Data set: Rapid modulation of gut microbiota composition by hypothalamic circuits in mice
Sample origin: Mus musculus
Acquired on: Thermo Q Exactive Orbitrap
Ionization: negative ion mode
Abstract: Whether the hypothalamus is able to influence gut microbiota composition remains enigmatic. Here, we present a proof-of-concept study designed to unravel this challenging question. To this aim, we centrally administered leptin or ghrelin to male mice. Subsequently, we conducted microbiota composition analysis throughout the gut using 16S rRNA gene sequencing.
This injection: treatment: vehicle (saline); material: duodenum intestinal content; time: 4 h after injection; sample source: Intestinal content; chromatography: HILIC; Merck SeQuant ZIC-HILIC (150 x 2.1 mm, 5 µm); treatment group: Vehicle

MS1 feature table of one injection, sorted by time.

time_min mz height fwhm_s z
4.87 127.0526 2.6e4 16 -
4.93 440.1690 2.4e5 23 -
4.93 72.9932 1.1e5 26 -
4.93 467.1886 9.5e4 13 -
4.93 199.0382 8.8e4 20 -
4.93 706.3126 7.8e4 13 -
4.93 214.0364 6.7e4 13 -
4.93 152.9875 5.1e4 16 -
4.93 136.9926 4.9e4 26 -
4.93 80.9656 3.9e4 23 -
4.93 159.0316 3.4e4 16 -
4.98 421.1363 3.9e5 16 1
4.98 411.1078 1.2e5 13 -
4.98 166.0156 8.9e4 36 -
4.98 193.0364 4.8e4 23 -
4.98 187.9424 4.4e4 20 -
4.98 164.0478 4.0e4 20 -
4.98 228.9015 3.4e4 134 -
5.03 756.3420 5.2e5 17 1
5.03 71.0139 3.9e5 13 -
5.03 539.1811 3.3e5 20 1
5.03 96.0099 2.3e5 33 -
5.03 111.0101 2.3e5 46 -
5.03 417.0792 1.6e5 13 -
5.03 140.0365 1.2e5 33 -
5.03 229.0098 8.5e4 78 -
5.03 125.0005 6.3e4 72 -
5.03 109.0419 6.0e4 55 -
5.03 85.0048 5.8e4 55 -
5.03 137.0255 5.0e4 52 -
5.03 154.0158 3.4e4 30 -
5.09 151.0207 6.8e5 17 -
5.09 390.0979 6.0e5 17 1
5.09 333.0942 5.0e5 13 1
5.09 357.0555 4.4e5 13 -
5.09 177.0349 3.9e5 20 -
5.09 150.0241 3.4e5 17 -
5.09 371.0058 2.9e5 13 -
5.09 487.1319 2.6e5 13 -
5.09 373.0030 1.7e5 13 -
5.09 421.1038 1.6e5 13 -
5.09 91.0275 1.6e5 55 -
5.09 200.0570 1.5e5 20 -
5.09 325.0421 1.4e5 20 -
5.09 265.0191 1.3e5 13 -
5.09 110.0261 1.3e5 23 -
5.09 150.9795 1.0e5 16 -
5.09 61.9864 9.9e4 20 -
5.09 228.0516 9.7e4 26 -
5.09 209.0673 8.3e4 40 -
5.09 191.0106 7.8e4 212 -
5.09 72.2684 7.4e4 13 -
5.09 192.0676 6.4e4 46 -
5.09 274.0234 5.3e4 81 -
5.09 156.0676 3.5e4 33 -
5.14 285.0476 6.7e5 17 -
5.14 133.0103 6.3e5 30 -
5.14 133.0209 5.2e5 30 -
5.14 187.0037 3.2e5 17 -
5.14 197.0324 3.0e5 13 -
5.14 664.3034 2.6e5 17 -
5.14 133.0087 2.2e5 36 -
5.14 108.0215 2.0e5 13 -
5.14 126.0322 1.2e5 20 -
5.14 133.0565 1.2e5 30 -
5.14 189.0007 8.7e4 17 -
5.14 298.0616 8.5e4 13 -
5.14 278.9694 8.4e4 13 -
5.14 127.9406 3.9e4 39 -
5.14 126.9304 3.6e4 78 -
5.14 136.0528 3.2e4 46 -
5.20 71.0139 4.4e5 26 -
5.20 133.0198 3.8e5 30 -
5.20 228.9826 1.9e5 143 -
5.20 301.1043 1.6e5 16 -
5.20 133.0238 1.2e5 23 -
5.20 362.1030 7.8e4 13 -
5.20 133.0040 7.5e4 16 -
5.20 283.2636 6.8e4 17 -
5.20 317.0106 6.5e4 20 -
5.20 90.9902 4.1e4 52 -
5.20 188.0108 3.7e4 40 -
5.26 68.9958 8.3e5 13 -
5.26 267.0356 2.6e5 20 -
5.26 90.9810 1.6e5 95 -
5.26 125.0369 4.5e4 150 -
5.31 173.0577 8.0e5 20 -
5.31 444.3332 7.0e5 13 -
5.31 145.0150 2.6e5 16 -
5.31 133.0223 1.7e5 26 -
5.31 85.0300 1.6e5 56 -
5.31 188.0937 1.1e5 13 -
5.31 255.2325 1.0e5 13 -
5.36 68.9955 8.1e5 23 -
5.36 91.0074 5.6e5 36 -
5.36 182.9829 4.1e5 101 -
5.36 183.0053 8.3e4 29 -
5.36 147.0329 6.3e4 20 -
5.36 183.0572 5.5e4 23 -
5.36 133.0054 5.5e4 16 -
5.36 84.9912 4.3e4 36 -
5.36 138.8613 3.9e4 20 -
5.42 132.8691 5.6e5 32 -
5.42 134.8663 3.8e5 26 -
5.42 136.8642 1.9e5 29 -
5.42 648.3076 6.7e4 39 -
5.47 660.3063 3.3e5 13 1
5.47 208.0106 2.7e5 13 -
5.47 180.9919 2.6e5 13 -
5.47 239.9975 1.5e5 46 -
5.47 193.0184 8.4e4 26 -
5.47 182.9240 5.9e4 101 -
5.47 161.0105 3.4e4 16 -
5.53 514.3170 5.4e5 39 -
5.53 91.9902 9.8e4 16 -
5.58 168.9822 6.1e4 20 -
5.64 71.7951 3.9e4 29 -
5.64 79.9548 3.3e4 42 -
5.69 514.2530 7.0e5 19 -
5.69 672.4708 2.9e4 23 -
5.74 514.2338 2.9e5 29 1
5.74 514.3472 1.5e5 26 -
5.80 128.5745 5.1e5 29 -
5.80 515.3196 2.5e5 23 -
5.80 128.8252 1.4e5 29 -
5.80 271.1276 8.5e4 26 -
5.80 480.2757 4.1e4 29 -
5.80 79.9562 4.0e4 62 -
5.80 496.2717 4.0e4 36 -
5.85 357.0798 5.9e5 13 -
5.85 79.9550 3.9e4 42 -
5.96 512.3086 6.1e5 13 -
5.96 512.3007 5.8e5 13 -
5.96 286.0026 2.7e5 13 -
5.96 128.3213 8.7e4 13 -
5.96 453.3047 3.6e4 53 -
6.01 128.0705 3.2e5 16 -
6.01 317.0062 1.8e5 16 -
6.01 91.9911 1.4e5 33 -
6.07 91.0013 6.7e5 52 -
6.07 183.0047 6.9e4 20 -
6.07 255.0098 4.0e4 26 -
6.07 106.0058 3.9e4 43 -
6.07 114.0208 3.3e4 46 -
6.12 68.9958 7.2e5 39 -
6.12 254.0153 6.3e5 16 -
6.12 528.2626 2.8e5 16 1
6.12 204.0340 2.5e5 20 -
6.12 119.0362 1.7e5 23 -
6.12 169.0515 1.4e5 16 -
6.12 147.0309 1.4e5 20 -
6.12 228.9825 1.4e5 33 -
6.12 96.0100 1.2e5 16 -
6.12 83.0256 1.1e5 23 -
6.12 128.9843 7.8e4 23 -
6.12 258.0440 7.0e4 13 -
6.12 144.9930 6.9e4 30 -
6.12 121.0308 4.8e4 23 -
6.12 140.0113 4.8e4 26 -
6.12 137.0004 4.8e4 36 -
6.12 139.0049 4.7e4 43 -
6.12 73.9708 4.0e4 36 -
6.12 137.0368 3.9e4 33 -
6.12 187.0985 3.8e4 56 -
6.12 159.0674 3.3e4 46 -
6.12 304.2362 2.6e4 76 -
6.18 266.0627 8.3e5 13 -
6.18 718.3609 8.2e5 13 -
6.18 132.8691 8.2e5 16 -
6.18 132.9931 6.4e5 59 -
6.18 239.0443 6.1e5 13 -
6.18 175.0257 6.0e5 20 -
6.18 160.0448 5.1e5 43 -
6.18 71.0140 4.8e5 20 -
6.18 173.0576 4.5e5 13 -
6.18 134.8664 3.8e5 26 -
6.18 133.0204 3.0e5 20 -
6.18 131.0362 2.2e5 33 -
6.18 150.0363 2.2e5 33 -
6.18 185.0230 1.8e5 16 -
6.18 103.0048 1.7e5 23 -
6.18 231.9319 1.6e5 20 -
6.18 498.2894 1.6e5 36 -
6.18 73.0296 8.7e4 39 -
6.18 72.9932 7.2e4 16 -
6.18 91.0291 7.0e4 65 -
6.18 178.9782 6.7e4 36 -
6.18 138.0320 5.7e4 33 -
6.18 172.0267 5.7e4 33 -
6.18 101.0255 4.7e4 50 -
6.18 165.0314 4.7e4 33 -
6.18 124.0165 4.4e4 43 -
6.18 137.0257 3.9e4 16 -
6.18 138.8613 3.7e4 23 -
6.18 92.9755 3.5e4 40 -
6.18 88.0046 3.3e4 53 -
6.23 199.0386 9.2e5 13 -
6.23 762.3885 8.1e5 13 1
6.23 226.0574 3.9e5 13 -
6.23 201.0355 2.7e5 13 -
6.23 182.9984 1.9e5 23 -
6.23 283.0701 1.6e5 13 -
6.23 310.0890 1.5e5 13 -
6.23 109.0420 3.6e4 16 -
6.23 117.0570 3.1e4 40 -
6.23 166.0520 2.7e4 26 -
6.29 514.3248 7.2e5 23 1
6.29 514.3171 5.9e5 26 -
6.29 457.2360 7.9e4 30 -
6.29 154.0157 7.6e4 26 -
6.29 90.9938 6.5e4 36 -
6.29 160.0626 5.1e4 59 -
6.34 80.9752 6.2e5 102 -
6.34 509.2882 1.7e5 13 -
6.34 222.0270 4.9e4 59 -
6.34 128.0189 4.7e4 46 -
6.34 194.1042 3.5e4 49 -
6.34 139.0162 3.3e4 26 -
6.34 164.0728 3.2e4 27 -
6.34 197.0559 3.2e4 43 -
6.34 91.0197 2.7e4 30 -
6.40 128.5745 4.2e5 23 -
6.40 507.2732 3.1e5 13 1
6.40 182.9829 2.5e5 20 -
6.40 706.3136 2.1e5 23 1
6.40 433.2363 1.7e5 23 -
6.40 514.6024 6.8e4 20 -
6.40 271.1279 6.7e4 23 -
6.40 125.0368 3.8e4 69 -
6.40 122.0010 3.7e4 27 -
6.40 185.0938 3.6e4 27 -
6.40 499.2926 3.5e4 33 -
6.40 453.2855 3.4e4 62 -
6.40 144.0314 2.9e4 46 -
6.45 514.2450 8.3e5 23 1
6.45 216.0994 3.6e5 17 -
6.45 528.2987 2.9e5 13 -
6.45 731.3917 2.0e5 10 -
6.45 772.5324 1.4e5 17 -
6.45 128.8252 1.2e5 27 -
6.45 514.2224 1.1e5 27 -
6.45 251.0410 4.3e4 30 -
6.45 144.0677 4.2e4 128 -
6.45 500.2695 4.0e4 13 -
6.51 746.5145 9.1e5 13 1
6.51 774.5475 5.0e5 17 1
6.51 750.5479 4.1e5 17 1
6.51 222.0810 3.7e5 13 -
6.51 161.0103 2.3e5 13 -
6.51 192.0345 1.0e5 23 -
6.51 305.0453 3.9e4 13 -
6.56 722.5149 7.6e5 13 1
6.56 508.2218 6.1e5 10 -
6.56 778.5773 6.9e4 23 -
6.62 790.5416 6.0e5 13 1
6.62 764.5266 4.9e5 13 1
6.62 762.5116 4.8e5 13 1
6.62 885.5522 1.9e5 17 1
6.62 857.5212 1.8e5 17 1
6.62 91.0215 2.8e4 20 -
6.67 738.5087 7.4e5 14 1
6.67 181.0376 3.4e4 13 -
6.79 714.5094 8.8e5 13 1
6.79 740.5228 4.6e5 13 1
6.84 861.5513 1.1e5 26 -
6.84 91.0217 3.0e4 33 -
6.90 128.8252 3.1e5 17 -
6.90 833.5186 2.4e5 17 -
6.90 514.5960 2.2e5 17 -
6.90 496.2713 1.4e5 17 -
6.90 271.1273 1.1e5 20 -
6.90 513.9637 9.2e4 17 -
6.90 270.7444 4.1e4 13 -
6.95 68.9957 5.3e5 16 -
6.95 706.3136 4.5e5 10 -
6.95 218.0495 1.5e5 16 -
6.95 327.0948 4.4e4 46 -
6.95 239.0776 2.4e4 36 -
7.01 90.9806 1.7e5 26 -
7.01 91.9907 1.2e5 16 -
7.01 91.0151 6.1e4 76 -
7.01 122.0009 3.2e4 20 -
7.06 91.0015 8.4e5 42 -
7.06 228.0103 5.9e5 13 -
7.06 377.0701 3.3e5 13 -
7.06 723.4805 2.5e5 16 2
7.06 248.0800 1.9e5 13 -
7.11 71.0139 4.9e5 13 -
7.11 85.0300 4.1e5 20 -
7.11 132.8691 3.4e5 16 -
7.11 292.0674 1.8e5 10 -
7.11 134.8665 1.7e5 13 -
7.11 171.0786 1.5e5 26 -
7.11 83.0142 1.2e5 20 -
7.11 365.0361 1.1e5 20 -
7.11 724.9877 1.0e5 23 -
7.11 383.0471 9.7e4 19 -
7.11 90.9898 4.7e4 46 -
7.11 293.1756 4.4e4 42 -
7.11 115.0413 3.9e4 29 -
7.17 112.9891 5.5e5 20 -
7.17 243.1714 3.0e5 13 -
7.17 156.0676 3.5e4 49 -
7.22 124.9255 5.1e5 13 -
7.22 178.8162 3.6e5 13 -
7.22 182.9827 3.1e5 23 -
7.22 176.8182 2.3e5 13 -
7.22 180.8138 1.6e5 13 -
7.22 144.0313 5.4e4 39 -
7.22 161.0469 5.1e4 16 -
7.22 91.0222 5.0e4 39 -
7.22 166.0519 4.9e4 42 -
7.22 90.9854 4.3e4 20 -
7.22 118.0172 4.0e4 16 -
7.22 124.0416 3.4e4 16 -
7.22 68.9938 3.1e4 42 -
7.22 162.0240 2.4e4 16 -
7.28 91.0014 8.9e5 26 -
7.28 256.9489 6.1e5 13 -
7.28 254.9509 5.6e5 13 -
7.28 126.9235 5.5e5 13 -
7.28 834.5285 2.5e5 16 1
7.28 287.6112 1.5e5 13 -
7.28 222.0810 1.4e5 13 -
7.28 78.9165 7.2e4 13 -
7.33 199.9974 7.1e5 13 2
7.33 288.6193 5.9e5 16 2
7.33 187.0386 4.5e5 13 -
7.33 810.5306 4.0e5 13 -
7.33 214.0574 3.3e5 10 -
7.33 189.0358 1.6e5 16 -
7.33 91.0287 1.3e5 23 -
7.38 305.0471 3.4e5 13 -
7.38 133.0103 2.5e5 33 -
7.38 276.0546 2.5e5 23 -
7.38 133.0204 1.8e5 33 -
7.38 210.0448 1.5e5 13 -
7.38 90.9936 8.2e4 85 -
7.38 177.0417 7.6e4 16 -
7.38 131.0726 6.2e4 52 -
7.38 194.0830 5.7e4 42 -
7.38 110.0260 4.3e4 29 -
7.38 283.2642 3.9e4 33 -
7.44 241.9802 2.3e5 16 -
7.44 91.0261 1.6e5 20 -
7.44 83.0142 1.0e5 39 -
7.44 287.0078 7.2e4 16 -
7.44 84.0096 6.8e4 29 -
7.44 94.0054 6.3e4 65 -
7.44 84.9436 5.8e4 23 -
7.44 812.5404 5.7e4 16 -
7.44 90.9906 5.0e4 26 -
7.44 595.3181 4.4e4 32 -
7.44 91.0183 4.2e4 42 -
7.44 194.1043 4.0e4 32 -
7.44 191.9949 3.8e4 36 -
7.44 227.1407 3.5e4 36 -
7.44 158.0581 2.6e4 36 -
7.49 283.0782 8.8e5 13 -
7.49 236.0051 8.3e5 29 1
7.49 145.0154 4.7e5 49 -
7.49 208.9864 4.3e5 42 -
7.49 256.0594 3.6e5 16 -
7.49 131.0362 2.9e5 49 -
7.49 297.0461 2.8e5 23 -
7.49 90.9810 2.7e5 39 -
7.49 182.9829 2.5e5 23 -
7.49 303.2329 2.2e5 55 -
7.49 182.9981 2.1e5 39 -
7.49 133.0114 2.0e5 36 -
7.49 103.0048 2.0e5 46 -
7.49 205.0358 1.8e5 42 -
7.49 172.0264 1.6e5 42 -
7.49 184.9935 1.3e5 78 -
7.49 222.0272 1.2e5 26 -
7.49 160.0628 1.1e5 20 -
7.49 258.0560 1.1e5 13 -
7.49 326.0449 1.1e5 29 -
7.49 190.0553 1.0e5 20 -
7.49 218.9655 9.7e4 78 -
7.49 172.0990 9.5e4 49 -
7.49 134.0009 8.8e4 78 -
7.49 187.0985 8.1e4 33 -
7.49 212.0419 7.9e4 23 -
7.49 100.0131 7.8e4 20 -
7.49 133.0086 7.5e4 33 -
7.49 239.0780 7.5e4 16 -
7.49 118.9053 7.1e4 33 -
7.49 218.1039 7.0e4 20 -
7.49 128.9609 6.2e4 68 -
7.49 140.0114 5.8e4 36 -
7.49 137.0257 5.7e4 75 -
7.49 69.0094 5.7e4 33 -
7.49 132.9743 5.5e4 29 -
7.49 84.9912 5.3e4 59 -
7.49 191.0107 5.1e4 42 -
7.49 136.0528 4.9e4 39 -
7.49 743.5447 4.9e4 16 -
7.49 182.9230 4.9e4 59 -
7.49 63.9925 4.4e4 39 -
